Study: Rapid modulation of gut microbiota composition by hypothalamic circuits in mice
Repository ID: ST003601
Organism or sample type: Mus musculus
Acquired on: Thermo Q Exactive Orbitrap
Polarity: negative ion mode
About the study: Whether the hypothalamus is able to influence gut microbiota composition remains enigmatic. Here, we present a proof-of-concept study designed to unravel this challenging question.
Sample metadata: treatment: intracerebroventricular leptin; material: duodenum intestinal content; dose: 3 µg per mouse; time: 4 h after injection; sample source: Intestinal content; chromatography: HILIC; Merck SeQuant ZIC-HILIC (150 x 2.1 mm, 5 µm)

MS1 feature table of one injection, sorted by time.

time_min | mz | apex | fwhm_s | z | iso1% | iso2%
17.77 | 114.057 | 1.5e5 | 13 | - | - | -
17.77 | 197.068 | 1.5e5 | 23 | - | - | -
17.77 | 151.062 | 1.2e5 | 26 | - | - | -
17.77 | 147.031 | 8.0e4 | 39 | - | - | -
17.77 | 178.978 | 5.5e4 | 112 | - | - | -
17.77 | 183.005 | 3.7e4 | 64 | - | - | -
17.83 | 176.918 | 1.3e5 | 23 | - | - | -
17.83 | 229.005 | 9.4e4 | 29 | - | - | -
17.83 | 181.939 | 8.7e4 | 112 | - | - | -
17.83 | 329.183 | 7.3e4 | 16 | - | - | -
17.83 | 255.822 | 6.2e4 | 36 | - | - | -
17.83 | 310.932 | 4.7e4 | 141 | - | - | -
17.83 | 84.010 | 3.5e4 | 23 | - | - | -
17.83 | 325.239 | 3.5e4 | 81 | - | - | -
17.83 | 135.052 | 3.4e4 | 42 | - | - | -
17.88 | 235.927 | 7.8e4 | 42 | - | - | -
17.88 | 124.956 | 3.5e4 | 42 | - | - | -
17.94 | 244.142 | 1.9e5 | 13 | - | - | -
17.94 | 342.141 | 1.1e5 | 19 | - | - | -
17.94 | 182.998 | 1.0e5 | 61 | - | - | -
17.94 | 229.005 | 7.1e4 | 87 | - | - | -
17.94 | 229.156 | 6.3e4 | 32 | - | - | -
17.94 | 119.056 | 6.3e4 | 97 | - | - | -
17.94 | 304.236 | 5.0e4 | 45 | - | - | -
17.94 | 213.125 | 5.0e4 | 45 | - | - | -
17.94 | 130.063 | 4.7e4 | 48 | - | - | -
17.94 | 170.945 | 3.6e4 | 29 | - | - | -
17.94 | 224.909 | 3.2e4 | 19 | - | - | -
17.99 | 166.834 | 6.1e4 | 23 | - | - | -
17.99 | 104.955 | 4.8e4 | 45 | - | - | -
17.99 | 140.037 | 3.5e4 | 55 | - | - | -
17.99 | 236.954 | 3.2e4 | 35 | - | - | -
17.99 | 73.030 | 3.2e4 | 48 | - | - | -
17.99 | 243.010 | 3.0e4 | 26 | - | - | -
18.04 | 133.016 | 8.2e5 | 109 | - | - | -
18.04 | 317.183 | 8.2e4 | 16 | - | - | -
18.04 | 142.976 | 4.2e4 | 71 | - | - | -
18.04 | 143.866 | 4.0e4 | 58 | - | - | -
18.04 | 88.989 | 4.0e4 | 19 | - | - | -
18.04 | 178.921 | 3.4e4 | 29 | - | - | -
18.10 | 274.152 | 3.4e5 | 13 | - | - | -
18.10 | 347.194 | 1.5e5 | 16 | - | - | -
18.15 | 113.026 | 4.5e4 | 19 | - | - | -
18.20 | 303.167 | 7.9e4 | 13 | - | - | -
18.20 | 227.141 | 3.6e4 | 45 | - | - | -
18.26 | 216.136 | 4.1e5 | 16 | - | - | -
18.26 | 137.047 | 4.4e4 | 48 | - | - | -
18.26 | 124.985 | 4.3e4 | 52 | - | - | -
18.26 | 115.016 | 4.2e4 | 48 | - | - | -
18.26 | 255.233 | 3.2e4 | 58 | - | - | -
18.31 | 68.996 | 2.9e5 | 19 | - | - | -
18.31 | 116.909 | 4.5e4 | 84 | - | - | -
18.31 | 145.951 | 4.2e4 | 64 | - | - | -
18.31 | 236.005 | 3.7e4 | 58 | - | - | -
18.31 | 91.074 | 3.4e4 | 16 | - | - | -
18.37 | 103.041 | 1.3e5 | 533 | - | - | -
18.37 | 182.998 | 1.1e5 | 277 | - | - | -
18.37 | 287.147 | 6.7e4 | 13 | - | - | -
18.37 | 62.985 | 4.7e4 | 395 | - | - | -
18.37 | 401.291 | 4.6e4 | 48 | - | - | -
18.37 | 146.972 | 4.4e4 | 39 | - | - | -
18.37 | 400.279 | 4.1e4 | 87 | - | - | -
18.37 | 114.021 | 4.0e4 | 71 | - | - | -
18.37 | 249.942 | 3.5e4 | 68 | - | - | -
18.42 | 309.142 | 1.8e5 | 13 | - | - | -
18.42 | 570.229 | 1.6e5 | 16 | 1 | 37 | -
18.42 | 327.095 | 3.9e4 | 35 | - | - | -
18.47 | 71.014 | 2.2e5 | 158 | - | - | -
18.47 | 314.133 | 1.2e5 | 13 | - | - | -
18.47 | 88.005 | 5.1e4 | 81 | - | - | -
18.47 | 96.010 | 4.5e4 | 22 | - | - | -
18.53 | 202.121 | 1.6e5 | 16 | - | - | -
18.58 | 260.136 | 4.2e5 | 13 | - | - | -
18.58 | 91.028 | 4.1e5 | 55 | - | - | -
18.58 | 229.006 | 7.3e4 | 64 | - | - | -
18.58 | 213.912 | 4.7e4 | 141 | - | - | -
18.58 | 188.934 | 4.6e4 | 218 | - | - | -
18.58 | 118.024 | 4.4e4 | 22 | - | - | -
18.63 | 98.026 | 3.2e4 | 29 | - | - | -
18.63 | 451.270 | 2.8e4 | 51 | - | - | -
18.69 | 259.141 | 1.1e5 | 16 | - | - | -
18.69 | 254.016 | 7.1e4 | 19 | - | - | -
18.74 | 91.028 | 3.4e5 | 16 | - | - | -
18.74 | 91.017 | 1.0e5 | 55 | - | - | -
18.74 | 126.021 | 3.7e4 | 32 | - | - | -
18.79 | 142.052 | 2.1e5 | 161 | - | - | -
18.79 | 229.156 | 4.6e4 | 16 | - | - | -
18.79 | 156.068 | 4.4e4 | 116 | - | - | -
18.79 | 144.993 | 3.8e4 | 35 | - | - | -
18.79 | 213.125 | 3.0e4 | 29 | - | - | -
18.85 | 627.252 | 7.8e4 | 19 | - | - | -
18.85 | 125.026 | 5.1e4 | 106 | - | - | -
18.85 | 134.001 | 2.6e4 | 45 | - | - | -
18.90 | 232.131 | 4.3e5 | 13 | - | - | -
18.90 | 75.009 | 4.2e5 | 119 | - | - | -
18.90 | 300.118 | 8.0e4 | 10 | - | - | -
18.90 | 92.035 | 6.6e4 | 309 | - | - | -
18.90 | 228.983 | 5.6e4 | 19 | - | - | -
18.90 | 240.911 | 5.5e4 | 109 | - | - | -
18.90 | 153.032 | 3.6e4 | 68 | - | - | -
